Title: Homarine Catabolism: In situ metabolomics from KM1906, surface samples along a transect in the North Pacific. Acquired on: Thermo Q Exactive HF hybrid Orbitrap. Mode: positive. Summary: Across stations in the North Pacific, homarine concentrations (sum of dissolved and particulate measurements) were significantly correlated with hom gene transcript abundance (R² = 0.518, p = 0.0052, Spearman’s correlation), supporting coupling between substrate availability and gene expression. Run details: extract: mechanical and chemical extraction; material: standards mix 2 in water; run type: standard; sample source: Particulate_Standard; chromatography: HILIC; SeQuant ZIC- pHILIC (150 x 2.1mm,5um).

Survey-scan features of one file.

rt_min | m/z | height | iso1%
9.97 | 270.148 | 3.8e4 | -
9.99 | 283.060 | 1.1e5 | -
9.99 | 130.086 | 5.4e4 | -
9.99 | 102.055 | 5.0e4 | -
9.99 | 314.998 | 4.2e4 | -
9.99 | 195.088 | 3.5e4 | -
9.99 | 368.426 | 3.4e4 | -
9.99 | 173.992 | 3.1e4 | -
10.00 | 83.016 | 9.4e4 | -
10.00 | 101.108 | 3.7e4 | -
10.00 | 211.097 | 3.2e4 | -
10.02 | 146.980 | 1.8e5 | -
10.02 | 95.024 | 1.3e5 | -
10.02 | 87.064 | 3.0e4 | -
10.02 | 203.139 | 2.8e4 | -
10.03 | 225.207 | 9.2e4 | -
10.03 | 83.537 | 3.1e4 | -
10.05 | 190.050 | 5.0e4 | -
10.05 | 83.038 | 3.4e4 | -
10.06 | 131.082 | 9.6e4 | -
10.06 | 315.301 | 3.8e4 | -
10.06 | 189.114 | 3.8e4 | -
10.06 | 169.122 | 3.3e4 | -
10.06 | 294.206 | 3.0e4 | -
10.08 | 194.078 | 1.4e5 | -
10.08 | 93.041 | 5.4e4 | -
10.08 | 222.068 | 3.0e4 | -
10.08 | 62.983 | 2.8e4 | -
10.09 | 235.006 | 4.8e4 | -
10.09 | 276.033 | 3.9e4 | -
10.09 | 262.052 | 3.5e4 | -
10.11 | 91.052 | 5.3e4 | -
10.11 | 313.025 | 3.4e4 | -
10.11 | 261.057 | 3.0e4 | -
10.11 | 145.097 | 3.0e4 | -
10.13 | 157.036 | 1.5e5 | -
10.13 | 228.233 | 4.7e4 | -
10.13 | 235.104 | 4.1e4 | -
10.13 | 252.068 | 3.3e4 | -
10.13 | 199.997 | 2.8e4 | -
10.16 | 292.014 | 1.5e5 | -
10.16 | 91.055 | 6.1e4 | -
10.16 | 300.035 | 4.9e4 | -
10.16 | 157.032 | 4.2e4 | -
10.16 | 237.039 | 3.7e4 | -
10.16 | 340.348 | 2.9e4 | -
10.17 | 138.022 | 1.5e5 | -
10.17 | 385.093 | 8.4e4 | -
10.17 | 92.060 | 4.3e4 | -
10.17 | 368.425 | 3.1e4 | -
10.19 | 357.099 | 3.7e4 | -
10.20 | 213.037 | 3.4e4 | -
10.20 | 411.989 | 3.3e4 | -
10.22 | 260.055 | 1.7e5 | -
10.22 | 91.030 | 7.7e4 | -
10.22 | 173.059 | 5.8e4 | -
10.22 | 216.095 | 3.8e4 | -
10.22 | 217.994 | 3.5e4 | -
10.22 | 311.058 | 3.3e4 | -
10.23 | 111.040 | 1.5e5 | -
10.23 | 158.037 | 4.7e4 | -
10.23 | 271.275 | 4.5e4 | -
10.23 | 668.137 | 3.8e4 | -
10.23 | 329.280 | 3.6e4 | -
10.26 | 276.003 | 6.1e4 | -
10.28 | 251.985 | 5.9e4 | -
10.28 | 187.126 | 2.8e4 | -
10.28 | 93.045 | 2.8e4 | -
10.29 | 667.136 | 1.2e5 | -
10.29 | 314.147 | 3.1e4 | -
10.29 | 72.045 | 2.8e4 | -
10.31 | 72.081 | 1.5e5 | -
10.31 | 112.062 | 1.5e5 | -
10.31 | 96.045 | 8.1e4 | -
10.31 | 120.056 | 5.0e4 | -
10.31 | 85.051 | 4.7e4 | -
10.31 | 257.974 | 2.9e4 | -
10.32 | 96.056 | 4.3e4 | -
10.32 | 250.051 | 3.9e4 | -
10.32 | 142.003 | 3.4e4 | -
10.32 | 108.045 | 3.0e4 | -
10.32 | 284.295 | 2.9e4 | -
10.32 | 98.097 | 2.9e4 | -
10.34 | 312.041 | 1.4e5 | -
10.34 | 688.103 | 4.9e4 | -
10.34 | 86.097 | 3.2e4 | -
10.34 | 137.057 | 2.9e4 | -
10.34 | 112.087 | 2.9e4 | -
10.34 | 186.185 | 2.8e4 | -
10.34 | 176.092 | 2.8e4 | -
10.34 | 167.107 | 2.8e4 | -
10.34 | 113.046 | 2.7e4 | -
10.36 | 288.290 | 3.1e4 | -
10.36 | 209.154 | 2.8e4 | -
10.37 | 211.058 | 9.6e4 | -
10.37 | 261.121 | 4.8e4 | -
10.37 | 159.022 | 3.2e4 | -
10.37 | 241.004 | 3.1e4 | -
10.40 | 316.188 | 4.4e4 | -
10.40 | 125.091 | 3.1e4 | -
10.40 | 463.133 | 3.1e4 | -
10.40 | 218.064 | 2.9e4 | -
10.40 | 352.909 | 2.8e4 | -
10.42 | 365.106 | 7.8e4 | -
10.42 | 216.095 | 4.9e4 | -
10.42 | 227.255 | 2.8e4 | -
10.43 | 188.092 | 5.1e4 | -
10.45 | 195.122 | 3.8e4 | -
10.45 | 334.090 | 3.6e4 | -
10.45 | 408.170 | 3.5e4 | -
10.46 | 91.055 | 9.0e4 | -
10.46 | 91.543 | 4.3e4 | -
10.46 | 274.932 | 2.9e4 | -
10.48 | 160.181 | 3.0e4 | -
10.48 | 191.164 | 3.0e4 | -
10.48 | 171.138 | 3.0e4 | -
10.49 | 336.123 | 3.3e4 | -
10.49 | 242.223 | 2.9e4 | -
10.53 | 260.062 | 5.6e4 | -
10.54 | 219.048 | 7.6e4 | -
10.54 | 69.045 | 5.8e4 | -
10.54 | 255.084 | 3.1e4 | -
10.54 | 282.043 | 2.9e4 | -
10.56 | 234.185 | 3.2e4 | -
10.57 | 368.425 | 3.6e4 | -
10.57 | 227.258 | 3.3e4 | -
10.59 | 137.984 | 4.8e4 | -
10.59 | 112.023 | 3.5e4 | -
10.60 | 91.030 | 7.9e4 | -
10.60 | 317.941 | 3.4e4 | -
10.60 | 278.072 | 3.0e4 | -
10.67 | 105.045 | 4.8e4 | -
10.68 | 173.023 | 8.3e4 | -
10.68 | 92.017 | 5.4e4 | -
10.70 | 95.050 | 1.1e5 | -
10.70 | 214.050 | 6.7e4 | -
10.70 | 318.975 | 4.0e4 | -
10.70 | 209.042 | 3.9e4 | -
10.70 | 186.076 | 3.0e4 | -
10.70 | 369.135 | 2.9e4 | -
10.70 | 366.373 | 2.8e4 | -
10.71 | 120.066 | 3.8e4 | -
10.71 | 229.199 | 3.0e4 | -
10.71 | 360.324 | 2.9e4 | -
10.71 | 111.081 | 2.8e4 | -
10.73 | 201.018 | 3.2e4 | -
10.76 | 202.144 | 2.8e4 | -
10.77 | 60.058 | 1.1e5 | -
10.82 | 103.087 | 3.4e4 | -
10.83 | 278.995 | 1.0e5 | -
10.85 | 95.050 | 9.0e4 | -
10.87 | 188.128 | 3.6e4 | -
10.87 | 158.081 | 3.2e4 | -
10.87 | 227.183 | 2.9e4 | -
10.88 | 259.951 | 2.9e4 | -
10.88 | 89.108 | 2.9e4 | -
10.90 | 111.092 | 8.3e4 | -
10.90 | 216.095 | 4.3e4 | -
10.90 | 300.977 | 4.0e4 | -
10.90 | 248.170 | 3.6e4 | -
10.90 | 108.081 | 3.2e4 | -
10.90 | 362.965 | 2.9e4 | -
10.91 | 141.005 | 3.2e4 | -
10.91 | 61.049 | 3.0e4 | -
10.93 | 190.957 | 2.8e4 | -
10.95 | 180.073 | 5.7e4 | -
10.95 | 99.045 | 4.4e4 | -
10.95 | 231.106 | 3.7e4 | -
10.95 | 170.118 | 3.6e4 | -
10.95 | 109.102 | 3.3e4 | -
10.95 | 323.057 | 3.1e4 | -
10.95 | 146.092 | 3.0e4 | -
10.96 | 260.009 | 4.4e4 | -
10.96 | 360.150 | 3.3e4 | -
10.96 | 224.037 | 2.8e4 | -
10.98 | 67.042 | 3.6e4 | -
10.98 | 314.147 | 3.0e4 | -
10.99 | 227.259 | 4.5e4 | -
10.99 | 245.008 | 3.1e4 | -
10.99 | 162.112 | 3.1e4 | -
11.01 | 218.139 | 6.7e4 | -
11.01 | 105.045 | 4.4e4 | -
11.02 | 355.124 | 3.9e4 | -
11.02 | 410.166 | 3.3e4 | -
11.02 | 223.987 | 2.9e4 | -
11.04 | 165.051 | 6.3e4 | -
11.04 | 239.985 | 2.8e4 | -
11.05 | 156.138 | 9.2e4 | -
11.05 | 70.029 | 2.8e4 | -
11.07 | 354.337 | 1.3e5 | -
11.07 | 220.133 | 5.5e4 | -
11.07 | 360.181 | 3.3e4 | -
11.08 | 277.199 | 1.6e5 | -
11.08 | 160.074 | 1.1e5 | -
11.08 | 80.050 | 1.0e5 | -
11.08 | 336.326 | 7.7e4 | -
11.08 | 274.274 | 5.7e4 | -
11.08 | 252.083 | 4.7e4 | -
11.08 | 209.154 | 3.4e4 | -
11.08 | 205.086 | 2.9e4 | -
